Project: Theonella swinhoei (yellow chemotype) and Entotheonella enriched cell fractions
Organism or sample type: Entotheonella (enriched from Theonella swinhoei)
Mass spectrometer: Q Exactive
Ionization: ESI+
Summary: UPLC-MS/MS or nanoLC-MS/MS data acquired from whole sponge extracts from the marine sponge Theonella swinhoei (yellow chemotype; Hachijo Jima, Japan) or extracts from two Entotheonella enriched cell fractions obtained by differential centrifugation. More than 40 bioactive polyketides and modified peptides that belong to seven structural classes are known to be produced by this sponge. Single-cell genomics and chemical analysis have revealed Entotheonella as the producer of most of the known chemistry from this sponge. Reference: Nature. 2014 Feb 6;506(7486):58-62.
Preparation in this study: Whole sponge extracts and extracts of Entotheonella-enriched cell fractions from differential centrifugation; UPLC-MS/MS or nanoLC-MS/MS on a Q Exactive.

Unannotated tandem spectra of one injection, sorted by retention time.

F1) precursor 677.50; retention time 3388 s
high [above 30% of base peak] at m/z 233.175 549.313 605.376 606.379.
mid [5-30%] at m/z 191.143 215.164 234.178 251.185 256.263 259.242 278.283 288.288 291.217 309.227 357.243 367.269 379.331 389.251 393.299 396.418 423.172 447.292 479.237 495.266 505.334 537.489 550.316 563.374 621.417 675.531.
low [below 5%] at m/z 233.153 397.341 425.313 493.250 538.490 675.432.

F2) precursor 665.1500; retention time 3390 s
high [above 30% of base peak] at m/z 439.203 495.266 496.269.
mid [5-30%] at m/z 173.133 259.242 359.028 361.274 363.288 383.141 440.207 497.272 551.329 552.332.
low [below 5%] at m/z 149.045 157.122 167.055 174.136 175.133 177.164 205.195 225.043 239.094 261.257 285.009 299.061 327.077 355.071 357.242 362.277 384.142 441.208.

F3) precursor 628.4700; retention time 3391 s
high [above 30% of base peak] at m/z 149.023 175.133 227.200.
mid [5-30%] at m/z 133.086 157.122 159.138 167.034 225.043 228.204 233.175 266.247 280.263 285.242 294.279 313.273 355.070 389.250 413.264 563.375 621.418.
low [below 5%] at m/z 135.117 149.133 150.027 158.125 173.133 176.136 223.063 251.185 276.268 281.266 285.010 291.217 295.283 299.062 447.297 505.334.

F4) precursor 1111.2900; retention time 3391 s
high [above 30% of base peak] at m/z 239.095 285.009 299.061 355.070 359.028.
mid [5-30%] at m/z 240.095 268.978 281.050 283.029 286.010 300.062 301.059 324.986 341.017 342.995 344.976 345.976 356.070 360.028 361.026 400.983 415.037 418.995.
low [below 5%] at m/z 241.092 266.998 287.008 342.017 343.996 357.070 419.997 429.090.

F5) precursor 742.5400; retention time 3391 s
high [above 30% of base peak] at m/z 175.133 184.073 299.061 300.062 359.028.
mid [5-30%] at m/z 157.122 167.055 177.164 223.063 225.043 227.201 233.174 239.095 240.095 259.242 261.257 281.051 285.009 297.257 301.059 301.140 342.995 344.976 345.976 346.973 355.070 360.028 361.027 363.288 413.266 415.037 562.559 563.563 740.648.
low [below 5%] at m/z 283.027 298.262.

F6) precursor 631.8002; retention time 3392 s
high [above 30% of base peak] at m/z 149.023 157.122 175.133 233.174.
mid [5-30%] at m/z 133.086 159.138 167.034 173.117 176.136 227.200 228.204 234.178 251.185 285.243 291.217 309.227 313.274 389.250 413.266 447.292 505.334 563.378 621.417.
low [below 5%] at m/z 131.086 135.117 147.117 150.027 173.133 177.054 223.063 225.043 299.062 349.264 367.268 414.268 425.310.

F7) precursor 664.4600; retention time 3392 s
high [above 30% of base peak] at m/z 439.203 495.266 496.269.
mid [5-30%] at m/z 173.133 259.242 261.258 361.273 363.289 383.140 440.207 497.272 551.329 552.332.
low [below 5%] at m/z 149.133 151.148 165.164 174.136 175.133 177.164 179.179 185.132 205.195 233.175 255.210 257.226 327.078 357.242 362.277 384.143 441.207 553.335 645.488.

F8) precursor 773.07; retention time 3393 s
high [above 30% of base peak] at m/z 184.073.
mid [5-30%] at m/z 255.232 309.278.
low [below 5%] at m/z 175.133 185.077 233.175.

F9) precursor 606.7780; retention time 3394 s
high [above 30% of base peak] at m/z 157.122 175.133 233.175 604.528.
mid [5-30%] at m/z 133.086 149.023 159.138 176.136 225.043 253.035 294.279 299.063 313.273 323.259 439.147 495.209.
low [below 5%] at m/z 133.101 135.117 147.117 149.132 158.126 161.132 163.148 173.117 175.075 177.163 223.063 251.184 265.960 285.242 291.215 309.226 389.253 495.270 563.372 571.444.

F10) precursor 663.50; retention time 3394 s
high [above 30% of base peak] at m/z 439.203 495.266 496.269.
mid [5-30%] at m/z 173.132 259.242 261.257 361.273 363.289 383.140 440.206 497.272 551.329 552.332.
low [below 5%] at m/z 149.132 151.148 165.164 174.136 175.133 177.164 205.195 255.211 357.242 423.172 549.314 607.389 645.487.

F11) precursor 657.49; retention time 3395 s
high [above 30% of base peak] at m/z 157.122 175.133 227.201 233.175.
mid [5-30%] at m/z 149.023 159.138 173.132 176.136 225.043 228.204 234.178 291.216 299.062 309.227 311.259 341.304 367.269 389.250 413.267 447.293 505.333 563.377 621.416.
low [below 5%] at m/z 158.126 159.117 177.164 184.074 223.064 227.179 251.185 313.198 339.290 425.310 561.358 564.384 622.414.

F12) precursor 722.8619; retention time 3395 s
high [above 30% of base peak] at m/z 184.073 236.149 456.368 468.368 474.379 486.379 495.266.
mid [5-30%] at m/z 157.122 175.133 185.077 233.174 297.257 363.289 439.203 457.371 469.372 475.382 487.382 496.269 551.329 552.336.
low [below 5%] at m/z 162.112 173.133 176.136 177.164 186.078 278.284 292.300 298.261 413.266 460.362 472.364 500.392 549.312 605.375 607.394.

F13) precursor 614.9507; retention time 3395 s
high [above 30% of base peak] at m/z 175.133 227.200 233.174 309.279.
mid [5-30%] at m/z 176.136 225.043 228.204 280.263 285.009 287.007 291.216 299.061 310.280 313.273 355.069 356.070 357.068 413.265.
low [below 5%] at m/z 219.175 223.063 234.177 251.185 281.267 286.010 294.278 299.257 301.060 309.224 349.260 358.069 389.250 414.265 447.296 501.347 505.334 563.377.

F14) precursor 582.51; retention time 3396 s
high [above 30% of base peak] at m/z 278.284.
mid [5-30%] at m/z 227.200 266.284 267.287 279.287 296.295 299.258.
low [below 5%] at m/z 135.117 292.300 297.298 311.258 313.273 323.258 547.466.

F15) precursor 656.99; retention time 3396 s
high [above 30% of base peak] at m/z 157.122 175.133 227.200 233.174.
mid [5-30%] at m/z 149.023 159.138 173.117 173.133 176.136 225.043 228.204 234.178 291.216 311.258 389.251 413.265 447.291 505.333 563.373 581.242 621.418.
low [below 5%] at m/z 149.133 158.126 177.163 193.143 251.184 267.210 278.285 299.061 309.228 312.261 313.273 341.305 349.256 359.030 367.267.

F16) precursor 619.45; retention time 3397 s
high [above 30% of base peak] at m/z 175.133 233.174.
mid [5-30%] at m/z 176.136 234.178 239.107 251.185 291.217 309.227 367.269 389.251 447.295 505.332 563.376 572.539.
low [below 5%] at m/z 173.118 174.071 215.165 228.232 231.159 233.196 299.258 313.275 331.208 349.258 371.243 413.265 414.268 425.310 491.273 506.337 554.517 564.385 565.346 573.536 583.452 602.589.

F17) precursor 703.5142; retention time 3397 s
high [above 30% of base peak] at m/z 175.133 462.406 563.504 564.507 701.639.
mid [5-30%] at m/z 149.023 149.133 151.148 157.122 159.138 163.148 168.078 176.136 177.164 184.073 227.200 233.175 247.242 282.279 285.010 297.258 299.061 312.325 355.071 359.028 361.274 363.289 448.390 449.393 461.402 463.408 561.488 565.518 575.327 621.420 679.457.

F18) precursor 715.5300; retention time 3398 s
high [above 30% of base peak] at m/z 149.023 175.133 236.149 488.394 489.398 713.612.
mid [5-30%] at m/z 157.122 227.201 233.174 237.153 442.354 443.354 457.374 460.359 461.363 462.366 470.383 471.387 472.388 474.378 475.382 490.401 575.502 712.608.
low [below 5%] at m/z 159.138 167.034 176.136 177.055 228.203 447.291 456.368 476.387 505.332 563.377 621.417 679.460.

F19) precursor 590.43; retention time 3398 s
high [above 30% of base peak] at m/z 175.133 223.064 225.043 233.175 290.284 413.266.
mid [5-30%] at m/z 176.136 226.043 227.021 227.200 251.185 255.231 264.269 276.268 278.284 280.263 283.263 285.008 285.243 292.263 299.062 301.140 308.295 309.202 310.310 355.070 367.268 368.015 414.269 442.034 498.043 500.024 516.053 574.039 574.558 588.465.

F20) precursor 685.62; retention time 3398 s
high [above 30% of base peak] at m/z 446.383 447.387 460.399 461.403 685.616.
mid [5-30%] at m/z 149.023 175.133 177.164 178.167 189.164 225.043 259.241 260.245 285.009 355.070 359.028 360.028 361.027 361.274 362.277 448.391 462.406.
low [below 5%] at m/z 144.102 149.044 157.122 162.113 167.056 190.167 223.064 233.175 239.094 286.009 299.062 683.422.

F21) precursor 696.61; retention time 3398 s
high [above 30% of base peak] at m/z 446.384 460.399.
mid [5-30%] at m/z 458.384 696.614.
low [below 5%] at m/z 447.388.

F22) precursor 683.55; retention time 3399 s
high [above 30% of base peak] at m/z 177.164 259.242 361.273 446.384 460.400.
mid [5-30%] at m/z 173.132 174.136 175.133 178.167 189.164 190.167 260.245 261.257 359.028 362.277 363.286 447.388 461.403 495.266 496.269 497.272 552.332.
low [below 5%] at m/z 149.132 157.122 163.148 205.195 225.043 262.261 269.227 285.009 299.060 355.072 358.245 364.292 440.206 647.504.

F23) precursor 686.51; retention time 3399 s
high [above 30% of base peak] at m/z 446.384 447.388 460.400 461.403 684.614.
mid [5-30%] at m/z 149.024 175.133 285.009 299.061 359.028 360.028 361.274 448.391 462.406.
low [below 5%] at m/z 144.102 149.044 157.122 162.112 177.164 178.167 223.064 225.042 233.175 239.094 259.241 260.245 355.069 356.069 361.026 362.277 363.283 474.416.

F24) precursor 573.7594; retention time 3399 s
high [above 30% of base peak] at m/z 157.122 175.133 299.258 313.273 537.488.
mid [5-30%] at m/z 123.117 133.086 137.132 149.023 151.148 159.138 176.137 185.078 233.174 243.232 278.284 290.284 300.261 301.141 314.277 381.799 389.254 413.266 414.270 426.798 447.291 505.335 538.491 539.497 563.380.
low [below 5%] at m/z 125.133 173.118 315.278 333.147 445.273 536.474.

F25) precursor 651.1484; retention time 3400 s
high [above 30% of base peak] at m/z 157.122 175.133 233.175.
mid [5-30%] at m/z 135.117 149.023 159.138 176.137 177.164 225.042 251.184 259.241 260.244 291.216 294.279 309.227 359.028 367.268 649.514.
low [below 5%] at m/z 149.133 158.126 173.118 173.132 189.164 193.144 215.164 234.178 285.010 299.062 327.078 355.069 361.275 390.272 413.262 425.312 447.292 563.376.

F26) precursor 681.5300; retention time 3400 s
high [above 30% of base peak] at m/z 173.132 177.164 189.164 259.242 361.273 495.266 496.269 551.328.
mid [5-30%] at m/z 149.132 151.148 163.148 165.164 174.136 178.167 179.179 205.195 255.210 260.245 261.257 262.261 269.226 357.242 358.246 362.276 363.289 364.293 439.203 440.205 497.272 552.332 607.390 608.394 645.487 646.493 647.503.
low [below 5%] at m/z 553.336.

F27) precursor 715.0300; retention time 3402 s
high [above 30% of base peak] at m/z 149.023 175.133 236.149 460.355 470.383 488.394 489.397 712.608.
mid [5-30%] at m/z 157.122 227.200 233.175 237.151 442.352 443.356 456.369 461.357 462.367 471.387 474.378 475.382 490.399.
low [below 5%] at m/z 162.112 176.136 177.055 389.250 444.356 457.369 472.389 563.377 575.500 621.420 679.462.

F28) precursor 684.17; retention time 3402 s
high [above 30% of base peak] at m/z 177.164 259.242 361.273 446.384 460.400.
mid [5-30%] at m/z 173.132 175.133 178.167 189.164 190.167 260.245 269.226 359.028 362.277 363.284 447.388 461.404 496.269.
low [below 5%] at m/z 149.023 149.133 157.122 163.148 174.136 225.042 233.175 285.009 299.061 355.069 360.027 364.290 495.270 497.271 552.334 553.330 647.500 648.501.

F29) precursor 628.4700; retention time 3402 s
high [above 30% of base peak] at m/z 149.023 175.133 227.200.
mid [5-30%] at m/z 157.122 176.136 228.204 233.175 266.247 280.264 285.242 294.279 295.282.
low [below 5%] at m/z 133.086 133.101 135.117 137.107 158.126 159.138 167.034 173.133 177.054 202.096 239.089 251.183 267.250 285.010 291.216 309.226 355.070 389.250 408.240 413.267 447.290 493.316 505.337 563.376.

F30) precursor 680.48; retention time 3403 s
high [above 30% of base peak] at m/z 173.133 177.164 259.242 361.273 495.266 496.269 551.328.
mid [5-30%] at m/z 149.133 151.148 163.148 165.164 174.136 175.133 179.179 189.164 205.195 255.210 261.257 357.242 363.289 439.203 440.207 497.272 549.314 552.332 607.391 608.394 645.488 647.502.
low [below 5%] at m/z 262.261 269.226 358.245 364.293 553.336 605.374 646.491.

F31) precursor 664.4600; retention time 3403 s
high [above 30% of base peak] at m/z 173.132 259.242 361.273 439.203 495.266 496.269 551.328.
mid [5-30%] at m/z 149.132 163.148 174.136 177.164 189.164 205.195 255.210 260.245 261.257 269.226 357.242 362.277 363.289 383.140 440.205 497.272 552.332 553.335 607.391 608.396 647.501.
low [below 5%] at m/z 151.148 165.164 175.133 179.179 185.132 191.179 364.292 645.488.

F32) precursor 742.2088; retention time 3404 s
high [above 30% of base peak] at m/z 157.122 175.133 184.073 233.175 299.062 359.028 413.266.
mid [5-30%] at m/z 167.055 177.164 189.164 223.063 225.043 227.200 239.095 259.242 261.258 264.268 281.051 285.009 297.257 298.261 300.062 301.060 301.141 344.976 345.976 355.070 360.029 361.026 361.274 363.289 364.292 414.269 562.556 563.558 740.649.

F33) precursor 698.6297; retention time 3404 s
high [above 30% of base peak] at m/z 446.384 460.400 461.403.
mid [5-30%] at m/z 59.050 144.102 162.112 447.387 698.630.
low [below 5%] at m/z 57.034 57.071 58.066 60.082 71.086 87.045 117.092 462.406.

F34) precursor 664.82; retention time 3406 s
high [above 30% of base peak] at m/z 173.133 259.242 361.273 439.203 495.266 496.269 551.328 552.332.
mid [5-30%] at m/z 149.133 163.148 174.136 175.133 177.164 189.164 205.195 260.245 261.257 269.226 357.241 362.277 363.289 383.140 440.207 497.272 553.334 607.392 608.395 647.502.
low [below 5%] at m/z 151.148 165.164 185.132 257.225 359.029 364.294 389.268 609.394.

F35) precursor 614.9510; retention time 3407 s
high [above 30% of base peak] at m/z 175.133 227.200 233.175.
mid [5-30%] at m/z 173.132 176.136 177.164 228.204 234.178 251.185 280.263 285.242 286.246 287.007 291.216 299.257 309.278 310.281 313.273 356.070 357.066 389.250 413.266 447.292 505.334 563.374 579.498 597.490.
low [below 5%] at m/z 189.164 285.009 294.278 299.061 355.069 358.066 367.269 501.349 612.919.

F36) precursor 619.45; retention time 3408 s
high [above 30% of base peak] at m/z 157.122 175.133 233.174 239.107.
mid [5-30%] at m/z 133.086 135.081 149.023 149.132 159.138 176.136 240.110 241.122 281.153 291.216 295.169 296.175 389.251 447.288 505.336 563.375.
low [below 5%] at m/z 133.101 134.073 135.117 158.126 159.117 173.118 173.132 177.164 179.106 189.164 228.233 234.178 251.185 299.257 309.227 367.269.

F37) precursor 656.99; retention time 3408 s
high [above 30% of base peak] at m/z 157.122 175.133 227.200 233.175.
mid [5-30%] at m/z 149.023 158.126 159.138 173.133 176.137 228.204 234.178 251.185 291.216 309.227 311.258 367.268 389.249 447.292 505.333 563.378 582.246 621.419.
low [below 5%] at m/z 159.117 173.118 177.164 215.164 225.043 299.061 327.289 349.257 406.298 413.267 425.311 581.243.

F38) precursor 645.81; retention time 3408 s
high [above 30% of base peak] at m/z 135.117 259.242 361.273 389.268.
mid [5-30%] at m/z 149.023 149.132 157.122 163.148 173.132 175.133 177.164 189.164 233.174 239.106 241.122 269.226.
low [below 5%] at m/z 145.049 174.135 203.179 240.110 261.257 287.236 403.284.

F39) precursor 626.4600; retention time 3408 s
high [above 30% of base peak] at m/z 149.023 157.122 175.133 227.200 280.263 294.279.
mid [5-30%] at m/z 159.138 161.132 167.034 176.136 233.175 266.248 276.269 277.216 281.267 291.215 295.226 295.282 313.274 367.268 513.350 515.364 563.376 621.418.
low [below 5%] at m/z 133.086 133.102 135.117 158.126 173.117 267.250 299.257 309.225 389.250 447.292 505.334 514.352.

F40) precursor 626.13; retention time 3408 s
high [above 30% of base peak] at m/z 149.023 157.122 175.133 227.200 233.175 266.248 280.263 294.279.
mid [5-30%] at m/z 133.086 159.138 167.034 176.136 277.216 281.266 291.216 295.226 295.282 513.348 621.415.
low [below 5%] at m/z 135.117 149.133 150.027 173.117 234.177 251.184 267.251 276.269 278.219 285.010 294.247 382.169 447.292 505.334 514.350 515.363 563.377.
